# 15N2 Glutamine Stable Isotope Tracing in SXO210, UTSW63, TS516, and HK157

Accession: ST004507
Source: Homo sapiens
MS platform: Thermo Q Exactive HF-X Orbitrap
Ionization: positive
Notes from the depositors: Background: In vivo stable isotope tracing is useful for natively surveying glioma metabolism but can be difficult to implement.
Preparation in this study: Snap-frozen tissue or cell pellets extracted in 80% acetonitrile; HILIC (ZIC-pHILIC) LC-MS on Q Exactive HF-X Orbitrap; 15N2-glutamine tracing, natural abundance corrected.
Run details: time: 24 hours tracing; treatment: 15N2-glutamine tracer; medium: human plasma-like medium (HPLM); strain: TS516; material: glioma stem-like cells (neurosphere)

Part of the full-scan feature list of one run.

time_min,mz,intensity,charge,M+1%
5.53,106.086,2.0e5,-,-
5.53,107.049,1.7e5,-,-
5.53,167.083,1.1e5,-,-
5.53,170.132,8.0e4,-,-
5.53,266.015,7.7e4,-,-
5.53,102.034,4.6e4,-,-
5.53,311.000,4.1e4,-,-
5.53,98.975,3.2e4,-,-
5.55,125.107,1.1e5,-,-
5.55,166.098,4.9e4,-,-
5.55,128.070,4.8e4,-,-
5.57,204.176,2.9e5,-,-
5.57,205.120,1.1e5,-,-
5.57,192.110,6.7e4,-,-
5.57,382.043,6.7e4,-,-
5.57,448.115,6.3e4,-,-
5.57,222.083,4.9e4,-,-
5.57,262.981,4.0e4,-,-
5.59,456.123,1.8e5,-,-
5.59,204.105,1.1e5,-,-
5.59,242.078,8.8e4,-,-
5.59,146.925,7.8e4,-,-
5.61,118.083,2.8e5,-,-
5.61,136.940,2.3e5,-,-
5.61,144.101,1.8e5,-,-
5.61,118.091,1.8e5,-,-
5.61,177.142,1.1e5,-,-
5.61,170.132,8.8e4,-,-
5.61,171.125,6.7e4,-,-
5.61,329.025,6.3e4,-,-
5.63,171.131,4.0e5,-,-
5.63,115.123,2.6e5,-,-
5.63,224.839,2.5e5,-,-
5.63,177.134,2.4e5,-,-
5.63,269.087,1.9e5,-,-
5.63,192.039,1.5e5,-,-
5.63,313.050,1.4e5,-,-
5.63,138.049,1.0e5,-,-
5.63,431.083,8.6e4,1,45
5.63,287.207,6.8e4,-,-
5.63,170.096,6.2e4,-,-
5.63,123.079,5.7e4,-,-
5.63,167.078,5.1e4,-,-
5.63,252.048,4.7e4,-,-
5.63,234.917,4.4e4,-,-
5.64,257.146,4.0e5,-,-
5.64,312.066,2.6e5,-,-
5.64,226.104,2.3e5,-,-
5.64,114.066,1.5e5,-,-
5.64,145.049,9.7e4,-,-
5.64,344.014,8.8e4,-,-
5.64,300.860,8.5e4,-,-
5.64,214.090,8.3e4,-,-
5.64,184.919,8.1e4,-,-
5.64,84.081,8.0e4,-,-
5.64,177.062,7.4e4,-,-
5.64,169.037,6.8e4,-,-
5.64,170.170,6.3e4,-,-
5.64,169.133,6.1e4,-,-
5.64,77.564,4.5e4,-,-
5.66,328.040,2.7e5,-,-
5.66,143.117,2.0e5,-,-
5.66,204.139,1.5e5,-,-
5.66,481.209,1.0e5,-,-
5.66,172.152,1.0e5,-,-
5.66,100.075,9.4e4,-,-
5.66,273.120,8.0e4,-,-
5.66,465.142,5.9e4,-,-
5.66,77.576,5.2e4,-,-
5.66,228.231,4.2e4,-,-
5.68,224.840,2.0e5,-,-
5.68,200.893,1.1e5,-,-
5.68,153.053,1.1e5,-,-
5.68,132.074,8.6e4,-,-
5.68,334.048,7.6e4,-,-
5.68,269.099,7.4e4,-,-
5.68,350.022,7.1e4,-,-
5.68,262.981,7.0e4,-,-
5.68,74.060,6.3e4,-,-
5.68,262.110,5.4e4,-,-
5.70,264.081,3.3e5,-,-
5.70,280.055,2.6e5,-,-
5.70,258.073,2.5e5,-,-
5.70,120.966,2.2e5,-,-
5.70,202.107,1.6e5,-,-
5.70,222.004,8.5e4,-,-
5.70,90.055,8.3e4,-,-
5.70,174.038,7.8e4,-,-
5.70,186.995,7.7e4,-,-
5.70,184.096,7.6e4,-,-
5.70,296.029,7.1e4,-,-
5.70,278.954,6.9e4,-,-
5.70,180.978,5.4e4,-,-
5.72,250.891,9.3e4,-,-
5.72,266.865,7.8e4,-,-
5.72,170.087,6.0e4,-,-
5.72,112.095,5.9e4,-,-
5.72,168.945,5.5e4,-,-
5.72,282.839,5.2e4,-,-
5.72,109.076,2.8e4,-,-
5.74,245.094,1.3e5,-,-
5.74,262.977,7.0e4,-,-
5.74,227.084,5.2e4,-,-
5.74,87.055,4.9e4,-,-
5.74,761.585,4.1e4,-,-
5.74,225.042,3.8e4,-,-
5.76,117.102,3.3e5,-,-
5.76,134.117,1.7e5,-,-
5.76,247.003,6.4e4,-,-
5.76,170.170,5.3e4,-,-
5.76,330.855,3.2e4,-,-
5.78,170.133,7.4e4,-,-
5.78,205.943,4.4e4,-,-
5.78,147.120,3.9e4,-,-
5.78,179.906,3.3e4,-,-
5.80,248.910,5.8e4,-,-
5.80,167.078,3.9e4,-,-
5.80,264.884,3.9e4,-,-
5.80,139.122,3.3e4,-,-
5.82,164.091,8.9e4,-,-
5.82,87.044,6.8e4,-,-
5.82,367.827,3.4e4,-,-
5.82,189.969,3.0e4,-,-
5.82,333.887,2.9e4,-,-
5.84,128.143,5.4e5,-,-
5.84,146.117,4.1e5,-,-
5.84,153.063,1.6e5,-,-
5.84,148.096,6.9e4,-,-
5.84,125.938,5.4e4,-,-
5.84,97.076,5.4e4,-,-
5.84,520.955,4.4e4,-,-
5.84,208.117,3.3e4,-,-
5.84,537.781,3.3e4,-,-
5.84,157.097,3.0e4,-,-
5.84,116.107,2.9e4,-,-
5.86,157.108,1.2e5,-,-
5.86,141.912,9.8e4,-,-
5.86,311.866,6.4e4,-,-
5.86,209.051,5.7e4,-,-
5.86,598.747,5.0e4,-,-
5.86,504.981,4.9e4,-,-
5.86,295.893,3.7e4,-,-
5.86,187.057,3.6e4,-,-
5.86,118.064,3.5e4,-,-
5.86,72.044,3.2e4,-,-
5.86,206.066,3.2e4,-,-
5.86,752.727,3.0e4,-,-
5.88,410.819,2.7e5,-,-
5.88,580.774,2.5e5,-,-
5.88,665.751,1.6e5,-,-
5.88,548.826,1.5e5,-,-
5.88,184.002,1.4e5,-,-
5.88,596.748,1.4e5,-,-
5.88,240.865,1.1e5,-,-
5.88,750.729,9.8e4,-,-
5.88,168.025,9.4e4,-,-
5.88,132.104,8.2e4,-,-
5.88,447.875,7.8e4,-,-
5.88,404.030,6.6e4,-,-
5.88,497.794,6.3e4,-,-
5.88,412.817,5.9e4,-,-
5.88,319.053,5.2e4,-,-
5.88,582.772,5.2e4,-,-
5.88,558.783,4.9e4,-,-
5.88,190.107,4.9e4,-,-
5.88,542.808,4.7e4,-,-
5.88,372.855,4.7e4,-,-
5.88,532.853,4.0e4,-,-
5.88,118.068,3.9e4,-,-
5.88,566.798,3.6e4,-,-
5.88,435.978,3.5e4,-,-
5.88,356.880,3.3e4,-,-
5.88,667.750,3.2e4,-,-
5.88,489.780,3.1e4,-,-
5.88,397.907,2.9e4,-,-
5.88,489.008,2.9e4,-,-
5.90,208.918,5.2e5,-,-
5.90,394.846,5.0e5,-,-
5.90,378.872,4.9e5,-,-
5.90,479.823,3.5e5,-,-
5.90,224.891,3.4e5,-,-
5.90,564.800,2.9e5,-,-
5.90,495.797,2.7e5,-,-
5.90,463.849,2.5e5,-,-
5.90,277.921,2.4e5,-,-
5.90,362.898,2.1e5,-,-
5.90,325.842,2.0e5,-,-
5.90,104.107,1.6e5,-,-
5.90,649.777,1.3e5,-,-
5.90,511.771,1.1e5,-,-
5.90,681.725,1.0e5,-,-
5.90,182.078,9.0e4,-,-
5.90,766.703,9.0e4,-,-
5.90,420.004,8.1e4,-,-
5.90,734.754,8.0e4,-,-
5.90,396.843,7.1e4,-,-
5.90,473.807,7.1e4,-,-
5.90,142.086,6.9e4,-,-
5.90,851.680,6.8e4,-,-
5.90,633.804,6.8e4,-,-
